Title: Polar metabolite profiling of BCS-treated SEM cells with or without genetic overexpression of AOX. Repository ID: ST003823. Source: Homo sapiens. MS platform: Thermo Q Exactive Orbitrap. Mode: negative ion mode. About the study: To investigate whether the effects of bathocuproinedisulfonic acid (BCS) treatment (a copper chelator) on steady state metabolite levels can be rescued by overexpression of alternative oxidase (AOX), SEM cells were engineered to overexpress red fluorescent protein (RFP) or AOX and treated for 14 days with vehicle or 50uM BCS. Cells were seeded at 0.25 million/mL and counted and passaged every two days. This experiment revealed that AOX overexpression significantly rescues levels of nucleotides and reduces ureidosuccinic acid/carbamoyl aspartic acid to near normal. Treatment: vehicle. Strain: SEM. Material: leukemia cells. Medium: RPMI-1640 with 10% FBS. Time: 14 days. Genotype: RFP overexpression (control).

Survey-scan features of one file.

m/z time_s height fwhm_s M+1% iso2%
91.022 20 2.4e6 27 - -
91.022 43 2.1e6 11 - -
91.022 75 2.3e6 30 - -
91.022 83 2.0e6 8 - -
885.556 105 7.7e6 7 46 25
883.541 105 1.3e6 7 53 -
339.200 106 5.8e6 6 19 5
654.304 106 3.8e6 6 27 5
325.185 106 2.8e7 7 20 4
788.550 106 5.4e6 9 51 -
311.169 107 3.8e7 8 18 4
297.153 108 2.1e7 8 17 4
283.264 108 1.1e7 9 18 -
766.546 108 1.9e6 12 58 -
281.249 108 1.6e6 6 - -
255.233 110 1.3e7 10 17 -
423.056 110 1.8e6 8 - -
308.981 111 2.3e6 10 16 -
227.202 111 1.5e6 9 - -
379.007 112 3.7e8 9 17 9
333.014 112 4.9e7 10 17 9
350.975 112 3.0e7 10 14 10
454.968 112 4.8e6 10 20 -
332.006 112 4.8e6 9 - -
349.009 112 3.1e6 9 23 -
224.002 112 1.3e6 7 - -
422.996 112 3.8e8 9 19 8
226.018 112 8.0e7 10 10 4
153.997 112 4.8e7 10 7 5
306.985 112 3.2e7 10 11 2
847.007 112 2.8e7 6 39 23
242.013 112 2.3e7 9 8 1
152.989 112 7.6e6 10 - -
347.035 112 6.1e6 9 18 8
374.245 112 5.4e6 8 - -
364.987 112 4.9e6 9 22 -
180.012 112 2.1e6 9 - -
265.029 112 1.9e6 9 17 -
846.593 112 1.8e6 15 46 -
276.987 112 1.6e6 10 - -
